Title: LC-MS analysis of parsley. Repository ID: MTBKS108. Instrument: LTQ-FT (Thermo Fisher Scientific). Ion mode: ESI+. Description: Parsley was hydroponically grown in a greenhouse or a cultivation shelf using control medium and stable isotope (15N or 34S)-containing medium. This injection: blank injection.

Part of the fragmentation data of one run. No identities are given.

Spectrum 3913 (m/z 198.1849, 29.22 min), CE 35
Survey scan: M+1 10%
67.018 = 20.70
68.992 = 54.74
71.012 = 20.79
72.032 = 19.93
78.964 = 24.48
80.935 = 60.60
82.927 = 88.87
86.062 = 23.80
93.050 = 63.43
95.107 = 62.60
96.990 = 100.00
100.065 = 40.11
106.962 = 75.88
109.111 = 11.05
110.104 = 5.89
111.056 = 34.38
113.962 = 40.04
121.054 = 59.91
124.017 = 7.24
125.074 = 28.88
135.100 = 13.66
139.030 = 8.90
156.157 = 22.50
156.987 = 82.42
163.084 = 14.17
170.027 = 7.31
180.141 = 43.46
181.141 = 6.41

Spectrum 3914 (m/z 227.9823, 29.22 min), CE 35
186.955 = 100.00
209.031 = 1.38
210.065 = 1.95

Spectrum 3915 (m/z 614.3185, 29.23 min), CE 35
249.207 = 17.10
271.082 = 27.61
386.787 = 12.78
468.014 = 28.17
506.387 = 100.00
525.809 = 62.30
548.133 = 15.41
555.849 = 18.80
561.601 = 20.46
567.982 = 50.20
572.710 = 56.74
590.269 = 20.45
593.430 = 63.23
596.035 = 64.01
597.042 = 69.53
599.213 = 24.57

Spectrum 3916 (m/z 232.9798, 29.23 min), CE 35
176.930 = 3.32
191.876 = 100.00
194.993 = 3.11
209.887 = 17.96
215.133 = 3.43
217.957 = 14.09

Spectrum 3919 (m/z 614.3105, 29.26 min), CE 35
288.284 = 20.21
349.134 = 4.32
355.402 = 19.35
405.138 = 6.84
469.681 = 9.58
525.993 = 6.17
536.890 = 18.51
552.693 = 17.46
557.781 = 7.58
563.581 = 14.42
567.666 = 100.00
568.874 = 5.71
572.975 = 4.80
575.905 = 23.24
577.867 = 28.44
582.876 = 9.00
586.968 = 18.29
595.960 = 53.56
598.979 = 4.39
606.903 = 13.54

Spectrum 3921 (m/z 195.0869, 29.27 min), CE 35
88.946 = 24.06
107.015 = 3.16
110.028 = 3.77
132.938 = 28.96
138.052 = 100.00
139.148 = 1.18
148.946 = 1.03
150.947 = 12.72
153.959 = 2.22
163.038 = 2.19
167.021 = 1.46
177.026 = 18.02

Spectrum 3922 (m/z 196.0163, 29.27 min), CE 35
89.061 = 7.66
89.907 = 2.64
95.075 = 1.55
133.035 = 9.57
134.077 = 4.84
138.084 = 100.00
139.138 = 13.79
151.083 = 5.67
152.012 = 6.57
153.088 = 1.33
154.941 = 43.07
163.182 = 1.90
172.917 = 1.76
177.176 = 6.79
178.125 = 10.92
184.173 = 2.64

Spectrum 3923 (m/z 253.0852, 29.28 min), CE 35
79.019 = 4.47
89.041 = 9.41
102.929 = 8.09
128.059 = 5.05
130.103 = 3.31
135.100 = 6.39
147.076 = 11.65
151.060 = 58.79
164.910 = 5.93
169.171 = 6.40
174.944 = 18.08
177.062 = 19.57
183.186 = 4.16
195.185 = 20.92
197.209 = 22.55
207.178 = 34.35
208.077 = 19.24
209.175 = 6.94
212.026 = 21.15
217.097 = 22.29
218.172 = 4.47
225.202 = 54.20
229.921 = 6.82
232.025 = 9.42
235.094 = 100.00
237.189 = 4.25
238.132 = 26.32
239.068 = 3.67

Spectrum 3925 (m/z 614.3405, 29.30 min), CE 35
233.234 = 27.46
432.819 = 12.81
443.965 = 45.89
526.545 = 6.17
527.226 = 52.49
540.733 = 46.82
549.968 = 44.67
556.757 = 11.59
557.932 = 5.58
567.440 = 45.55
570.084 = 64.93
573.179 = 100.00
578.347 = 39.60
584.948 = 5.58
586.898 = 21.41
593.836 = 6.79
595.788 = 83.04
597.279 = 10.38
604.140 = 15.18

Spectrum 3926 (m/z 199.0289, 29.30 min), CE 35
67.011 = 5.95
68.963 = 20.17
71.067 = 3.33
72.029 = 6.16
78.989 = 6.39
80.957 = 22.44
83.065 = 27.86
84.021 = 3.10
85.994 = 6.68
92.928 = 17.32
95.103 = 18.08
96.023 = 5.34
97.055 = 36.62
99.035 = 3.16
100.027 = 10.06
106.990 = 29.17
109.019 = 4.71
114.042 = 9.58
120.980 = 15.42
124.125 = 3.72
125.102 = 9.59
128.032 = 11.19
139.175 = 3.70
155.977 = 6.37
157.892 = 100.00
163.145 = 6.81
171.030 = 3.06
181.049 = 10.95

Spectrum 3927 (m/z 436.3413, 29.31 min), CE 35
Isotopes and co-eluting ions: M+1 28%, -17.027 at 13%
195.104 = 4.76
199.229 = 2.78
219.264 = 2.55
283.310 = 3.45
354.947 = 10.58
379.393 = 1.76
391.291 = 99.56
392.033 = 100.00
393.948 = 6.53
396.298 = 4.87
397.016 = 7.36
397.702 = 5.52
401.697 = 2.25
409.287 = 5.33
417.468 = 3.69
418.871 = 7.74
427.028 = 1.57

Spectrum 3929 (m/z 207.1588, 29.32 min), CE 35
88.993 = 22.11
107.084 = 2.60
118.945 = 1.98
123.048 = 1.93
133.086 = 42.75
135.059 = 1.92
136.855 = 1.26
144.975 = 33.35
146.965 = 3.16
149.021 = 1.18
151.022 = 100.00
160.870 = 4.24
165.905 = 4.71
167.057 = 1.37
178.952 = 2.01
186.121 = 1.28
189.125 = 22.13
190.983 = 1.01

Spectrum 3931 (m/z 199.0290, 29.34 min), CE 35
67.013 = 9.00
68.990 = 24.22
72.060 = 9.10
78.971 = 8.14
81.015 = 23.46
81.931 = 4.45
82.959 = 47.12
83.981 = 3.85
85.005 = 5.64
86.045 = 11.43
93.038 = 20.25
95.046 = 15.49
97.059 = 38.92
100.073 = 10.61
107.044 = 26.05
109.046 = 7.73
110.982 = 26.46
114.015 = 14.15
121.080 = 22.66
123.052 = 3.60
125.020 = 11.05
128.099 = 12.39
135.173 = 5.15
138.044 = 4.50
139.046 = 4.37
157.901 = 100.00
170.981 = 5.29
181.131 = 8.96

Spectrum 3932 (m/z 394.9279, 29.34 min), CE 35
149.104 = 4.26
168.974 = 4.90
213.195 = 10.27
218.129 = 41.36
240.074 = 5.37
259.294 = 24.30
260.899 = 6.82
278.143 = 20.00
282.809 = 14.42
289.082 = 4.25
315.221 = 39.06
323.671 = 54.49
349.168 = 15.44
350.089 = 11.36
354.352 = 22.06
370.256 = 8.83
371.258 = 9.29
377.077 = 86.96
377.955 = 27.10
385.393 = 100.00
392.977 = 19.59

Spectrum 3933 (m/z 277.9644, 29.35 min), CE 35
148.848 = 1.19
163.032 = 2.84
164.886 = 2.55
175.094 = 3.07
187.102 = 1.58
205.126 = 2.50
205.884 = 1.72
219.221 = 2.93
235.115 = 100.00
236.277 = 29.27
236.944 = 44.78
239.160 = 4.15
248.101 = 1.29
249.302 = 1.81
250.268 = 3.11
255.201 = 2.24
259.223 = 19.73
260.142 = 17.35
260.963 = 4.20

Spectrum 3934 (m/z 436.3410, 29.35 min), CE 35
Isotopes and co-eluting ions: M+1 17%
133.010 = 1.95
244.173 = 1.05
265.994 = 1.03
269.112 = 1.80
279.017 = 2.83
287.981 = 2.05
323.926 = 1.90
353.775 = 1.88
369.067 = 1.45
381.180 = 2.13
383.028 = 4.22
391.178 = 39.53
392.139 = 100.00
393.971 = 1.50
395.838 = 17.91
397.086 = 1.57
401.184 = 1.97
402.930 = 1.58
415.073 = 4.24
419.005 = 8.72
419.765 = 8.81
420.402 = 4.42
428.915 = 1.88

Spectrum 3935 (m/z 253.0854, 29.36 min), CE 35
89.043 = 11.24
107.026 = 4.89
117.148 = 10.86
123.143 = 10.84
126.092 = 5.17
129.091 = 3.55
147.000 = 8.12
151.028 = 68.60
151.989 = 8.35
156.999 = 5.25
173.114 = 3.50
174.939 = 17.66
190.983 = 11.25
193.062 = 7.86
195.194 = 9.11
197.170 = 20.64
207.118 = 42.87
209.219 = 13.53
212.108 = 41.85
217.070 = 14.18
224.099 = 11.00
225.194 = 36.30
231.932 = 4.76
234.979 = 100.00
235.980 = 4.79
236.785 = 7.86
237.839 = 8.29
243.850 = 3.40

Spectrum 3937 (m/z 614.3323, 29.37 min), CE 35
287.096 = 17.60
390.143 = 15.97
482.397 = 32.47
498.562 = 49.63
519.775 = 29.05
554.098 = 19.14
559.181 = 48.39
567.883 = 16.72
572.735 = 59.57
573.470 = 15.27
585.061 = 29.08
595.638 = 78.47
597.170 = 100.00
598.942 = 17.48

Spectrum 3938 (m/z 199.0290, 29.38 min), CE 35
66.946 = 6.15
68.990 = 23.47
71.038 = 5.57
72.046 = 8.70
79.041 = 9.16
81.032 = 25.59
83.009 = 57.57
84.031 = 4.10
85.007 = 4.49
85.906 = 9.43
93.019 = 17.82
95.005 = 18.23
97.002 = 47.73
97.993 = 5.63
100.094 = 18.35
107.018 = 26.22
109.125 = 6.76
111.091 = 28.05
114.111 = 18.03
121.102 = 24.65
123.078 = 4.75
125.082 = 6.06
128.133 = 11.65
135.093 = 5.99
139.075 = 4.23
158.003 = 100.00
163.042 = 6.89
181.075 = 15.34

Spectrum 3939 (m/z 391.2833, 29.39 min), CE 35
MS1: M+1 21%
108.860 = 1.05
149.000 = 100.00
150.014 = 39.14
166.928 = 20.32
201.949 = 1.78
210.157 = 2.73
260.087 = 4.69
260.754 = 4.69
261.791 = 2.69
279.173 = 6.30
280.150 = 15.08
296.012 = 5.36
303.036 = 1.36
333.105 = 6.69
346.231 = 1.70
347.027 = 7.09
350.940 = 15.45
351.930 = 5.25
356.039 = 5.34
362.009 = 4.85
364.090 = 2.87
366.864 = 4.34
371.950 = 4.96
373.776 = 17.25
374.885 = 15.92
382.920 = 3.26

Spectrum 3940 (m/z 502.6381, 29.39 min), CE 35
156.194 = 11.91
195.107 = 11.07
359.278 = 22.64
415.209 = 20.78
419.940 = 15.36
428.505 = 10.46
429.804 = 22.69
456.710 = 6.20
458.962 = 25.61
460.968 = 36.94
464.657 = 6.90
466.244 = 5.69
466.911 = 8.65
483.941 = 68.99
485.113 = 100.00
495.374 = 21.37

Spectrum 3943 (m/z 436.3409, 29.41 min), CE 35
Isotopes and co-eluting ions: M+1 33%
149.041 = 5.00
210.158 = 1.42
267.156 = 1.55
358.676 = 1.14
390.998 = 100.00
391.762 = 2.62
394.855 = 3.14
418.101 = 3.56
419.482 = 1.72
427.779 = 1.70

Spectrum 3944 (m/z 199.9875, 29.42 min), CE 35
83.091 = 1.05
97.091 = 1.26
111.093 = 1.18
158.878 = 100.00
182.124 = 4.04

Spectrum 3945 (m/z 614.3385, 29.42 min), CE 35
220.845 = 14.34
262.213 = 10.58
278.776 = 50.00
455.840 = 19.03
464.509 = 14.50
508.523 = 17.46
528.369 = 18.03
546.021 = 36.79
552.639 = 44.80
555.082 = 53.91
560.966 = 28.49
567.895 = 11.43
568.535 = 20.40
576.812 = 10.88
578.392 = 10.88
583.971 = 49.54
586.498 = 19.54
595.758 = 100.00
596.779 = 9.14
598.860 = 18.15

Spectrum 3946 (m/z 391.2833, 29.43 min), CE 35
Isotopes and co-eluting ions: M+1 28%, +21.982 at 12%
149.000 = 100.00
150.039 = 67.29
167.000 = 37.79
168.050 = 19.24
169.211 = 6.92
196.210 = 3.92
249.115 = 2.90
260.230 = 11.98
261.748 = 10.56
279.269 = 46.12
280.103 = 23.56
296.204 = 6.98
302.938 = 4.96
305.060 = 1.90
308.225 = 2.82
323.020 = 1.95
329.240 = 5.50
346.067 = 5.39
347.353 = 2.05
350.765 = 13.42
357.270 = 8.86
363.983 = 1.47
368.934 = 2.51
374.191 = 32.71
375.021 = 12.33
376.952 = 7.08

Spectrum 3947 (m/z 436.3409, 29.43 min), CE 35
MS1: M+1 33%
149.106 = 2.94
150.017 = 6.40
217.079 = 4.17
303.255 = 2.22
308.033 = 3.96
325.188 = 1.89
377.081 = 4.52
391.372 = 24.45
392.084 = 100.00
395.935 = 27.59
396.908 = 6.81
398.249 = 16.27
399.100 = 6.36
401.335 = 2.15
402.397 = 4.40
407.719 = 20.37
409.780 = 1.53
412.325 = 1.41
413.311 = 1.54
419.148 = 38.28
420.069 = 3.93
422.900 = 1.44
428.457 = 1.07

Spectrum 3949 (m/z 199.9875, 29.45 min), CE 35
98.076 = 1.20
111.095 = 1.16
158.877 = 100.00
182.100 = 3.58

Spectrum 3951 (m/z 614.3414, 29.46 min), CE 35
281.165 = 13.56
415.229 = 9.13
509.461 = 18.98
558.953 = 10.91
570.888 = 39.04
572.997 = 22.63
581.813 = 33.94
593.988 = 11.80
596.024 = 100.00
597.029 = 36.04
599.784 = 42.02

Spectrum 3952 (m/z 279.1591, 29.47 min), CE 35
136.921 = 1.14
149.022 = 31.20
161.011 = 2.82
166.987 = 44.34
173.119 = 2.71
190.858 = 1.26
200.171 = 1.30
201.133 = 3.84
203.051 = 2.14
204.153 = 11.72
204.899 = 100.00
207.051 = 1.16
215.998 = 2.38
219.076 = 2.84
220.989 = 2.18
222.925 = 3.77
225.174 = 2.35
234.865 = 1.54
237.059 = 10.35
237.971 = 37.13
243.261 = 2.95
251.147 = 2.63
251.847 = 2.41
256.146 = 5.76
261.000 = 28.56
263.166 = 1.16
270.717 = 1.19

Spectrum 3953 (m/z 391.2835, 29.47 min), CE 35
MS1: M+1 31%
148.952 = 100.00
150.023 = 57.28
166.809 = 31.47
167.957 = 29.76
259.935 = 2.61
261.144 = 9.13
279.171 = 38.13
279.987 = 17.24
303.898 = 4.55
314.205 = 1.65
315.995 = 7.56
328.754 = 7.68
330.162 = 1.65
346.299 = 3.13
347.272 = 6.08
348.778 = 7.35
350.302 = 2.47
350.959 = 14.39
352.007 = 3.42
362.292 = 1.65
368.782 = 3.95
370.311 = 14.65
373.874 = 37.89
375.288 = 2.05
376.276 = 2.50
378.761 = 4.76
388.031 = 17.35

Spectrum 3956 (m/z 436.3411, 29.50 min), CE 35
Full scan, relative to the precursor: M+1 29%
149.033 = 4.65
228.069 = 1.17
260.126 = 2.80
260.995 = 2.57
279.148 = 3.16
379.174 = 1.03
390.977 = 100.00
395.158 = 3.08
397.871 = 1.81
411.889 = 1.04

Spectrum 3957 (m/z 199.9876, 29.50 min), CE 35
83.072 = 1.44
158.956 = 100.00
176.817 = 1.49
182.037 = 2.23

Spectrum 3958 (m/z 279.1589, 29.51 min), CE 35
93.033 = 2.77
94.874 = 3.12
97.086 = 1.35
105.112 = 1.49
149.006 = 46.02
162.865 = 1.82
167.026 = 37.28
181.233 = 1.43
186.838 = 1.51
200.914 = 1.87
205.016 = 100.00
219.205 = 2.84
221.068 = 3.82
222.985 = 2.39
233.028 = 8.47
234.270 = 4.77
249.121 = 2.10
251.078 = 7.46
251.781 = 1.14
252.870 = 1.87
260.807 = 23.02
262.184 = 1.23
267.051 = 1.67

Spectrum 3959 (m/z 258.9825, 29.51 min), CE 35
185.029 = 4.65
200.053 = 2.02
212.099 = 1.51
215.162 = 1.83
215.822 = 2.45
217.933 = 100.00
223.111 = 2.58
231.045 = 1.04
234.828 = 3.44
235.737 = 1.40
240.141 = 2.95
241.131 = 6.34

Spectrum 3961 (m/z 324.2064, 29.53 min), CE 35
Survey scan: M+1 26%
212.148 = 4.07
268.161 = 100.00

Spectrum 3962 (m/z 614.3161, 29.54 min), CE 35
220.794 = 3.64
223.018 = 4.67
226.052 = 8.20
229.144 = 9.03
281.253 = 6.09
413.254 = 17.42
450.234 = 14.58
460.941 = 10.10
500.215 = 6.07
507.606 = 9.04
527.034 = 12.06
543.370 = 22.88
545.076 = 17.24
556.282 = 17.46
561.997 = 7.88
567.940 = 32.81
569.110 = 4.12
570.649 = 5.58
572.919 = 37.72
577.985 = 30.15
585.833 = 17.82
587.223 = 27.49
590.115 = 22.39
595.849 = 51.03
596.675 = 100.00
597.355 = 9.22
600.630 = 4.60
606.855 = 17.88

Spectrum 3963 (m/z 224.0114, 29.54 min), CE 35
108.970 = 1.10
113.109 = 2.58
121.165 = 1.06
134.995 = 2.12
137.175 = 2.17
151.970 = 5.90
153.136 = 19.04
153.928 = 4.61
161.123 = 1.81
164.989 = 7.97
167.072 = 4.14
176.081 = 3.92
176.979 = 1.39
178.128 = 5.42
178.916 = 1.64
182.910 = 100.00
187.023 = 1.94
191.940 = 2.89
193.250 = 1.93
195.983 = 5.46
200.777 = 18.15
204.047 = 1.04
207.008 = 55.47
208.125 = 17.46
209.018 = 6.47
209.984 = 3.52

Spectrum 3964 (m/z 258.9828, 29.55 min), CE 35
159.071 = 1.26
175.054 = 2.56
184.956 = 6.41
199.047 = 1.58
203.069 = 3.86
212.989 = 2.03
214.945 = 1.89
217.164 = 7.79
218.021 = 100.00
230.956 = 1.10
235.851 = 2.80
240.218 = 3.31
241.013 = 6.13
242.175 = 1.65

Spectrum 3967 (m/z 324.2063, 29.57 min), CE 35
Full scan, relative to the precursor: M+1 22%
212.106 = 3.37
268.138 = 100.00

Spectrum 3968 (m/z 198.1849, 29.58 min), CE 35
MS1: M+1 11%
68.899 = 34.91
72.074 = 18.82
79.026 = 12.32
81.065 = 49.15
83.027 = 100.00
85.061 = 10.52
86.086 = 17.03
93.057 = 25.95
95.065 = 39.97
96.040 = 10.35
97.028 = 87.74
99.971 = 23.71
107.080 = 60.99
109.092 = 9.22
110.981 = 48.24
114.053 = 29.57
120.983 = 61.82
123.064 = 7.43
125.160 = 19.27
128.060 = 22.55
135.154 = 13.50
139.063 = 12.13
156.167 = 13.94
156.960 = 51.42
163.164 = 26.10
169.834 = 7.58
180.038 = 27.32
181.135 = 9.08

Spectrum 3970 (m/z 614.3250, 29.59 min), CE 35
252.869 = 31.84
453.847 = 19.64
478.392 = 4.69
484.954 = 51.61
512.783 = 13.90
555.900 = 9.16
567.906 = 48.32
569.225 = 30.18
571.148 = 6.70
575.815 = 35.72
594.922 = 30.00
595.964 = 100.00
597.010 = 26.27

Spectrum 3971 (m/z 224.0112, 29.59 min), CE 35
139.897 = 2.60
144.981 = 4.93
152.003 = 3.81
153.183 = 16.54
154.111 = 2.03
162.032 = 1.40
164.858 = 3.43
178.094 = 2.66
179.114 = 1.04
180.205 = 3.78
182.848 = 100.00
195.201 = 3.95
196.061 = 1.24
200.867 = 11.06
202.961 = 5.11
204.801 = 5.26
206.234 = 12.45
207.053 = 40.99
208.058 = 17.57
208.857 = 2.03

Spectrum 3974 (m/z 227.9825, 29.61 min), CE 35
186.895 = 100.00
210.191 = 2.74

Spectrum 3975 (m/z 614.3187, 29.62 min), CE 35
376.165 = 15.36
451.947 = 22.16
518.138 = 13.78
519.017 = 4.93
566.628 = 7.33
567.782 = 85.35
568.850 = 5.52
572.954 = 33.91
577.850 = 30.00
579.726 = 25.27
580.819 = 25.68
595.504 = 100.00
596.132 = 27.61
597.048 = 23.86

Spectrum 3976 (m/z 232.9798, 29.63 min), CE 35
177.051 = 2.48
191.890 = 100.00
194.868 = 2.71
209.789 = 17.46
215.179 = 2.20
217.998 = 13.16

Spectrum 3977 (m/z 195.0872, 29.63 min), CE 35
89.037 = 24.37
107.056 = 1.88
109.999 = 2.74
133.038 = 16.91
137.960 = 100.00
149.151 = 1.39
151.050 = 7.46
153.939 = 5.36
163.112 = 3.10
176.071 = 1.68
177.085 = 13.85

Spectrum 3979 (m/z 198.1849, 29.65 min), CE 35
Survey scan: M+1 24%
66.995 = 22.68
69.039 = 52.29
71.015 = 12.49
72.096 = 20.84
78.969 = 20.51
81.025 = 60.94
83.018 = 98.39
85.045 = 10.94
86.025 = 11.51
93.070 = 45.95
94.977 = 49.27
97.031 = 100.00
100.054 = 26.32
107.087 = 57.52
109.081 = 14.76
110.036 = 8.70
111.084 = 37.70
114.059 = 32.23
121.078 = 57.13
125.122 = 16.00
128.142 = 26.03
135.036 = 9.89
139.033 = 16.78
156.204 = 18.65
157.018 = 51.32
163.158 = 19.23
179.990 = 37.55
181.152 = 6.79

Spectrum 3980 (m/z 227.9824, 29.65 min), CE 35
171.123 = 1.22
186.927 = 100.00
204.217 = 1.20
207.225 = 2.00
210.158 = 2.55

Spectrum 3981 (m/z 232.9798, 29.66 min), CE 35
176.980 = 2.30
191.894 = 100.00
194.897 = 2.72
209.839 = 17.68
215.106 = 1.90
217.884 = 11.18

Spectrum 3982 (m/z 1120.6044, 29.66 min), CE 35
764.202 = 19.25
766.323 = 13.38
797.307 = 10.41
990.302 = 83.94
1036.025 = 100.00
1101.296 = 32.13

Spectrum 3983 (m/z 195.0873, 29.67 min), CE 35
89.044 = 15.10
106.856 = 2.84
110.075 = 2.02
125.111 = 1.36
133.017 = 16.69
137.990 = 100.00
151.093 = 10.86
153.014 = 1.44
154.013 = 2.73
163.122 = 1.56
167.030 = 3.15
177.077 = 15.31
178.888 = 1.71
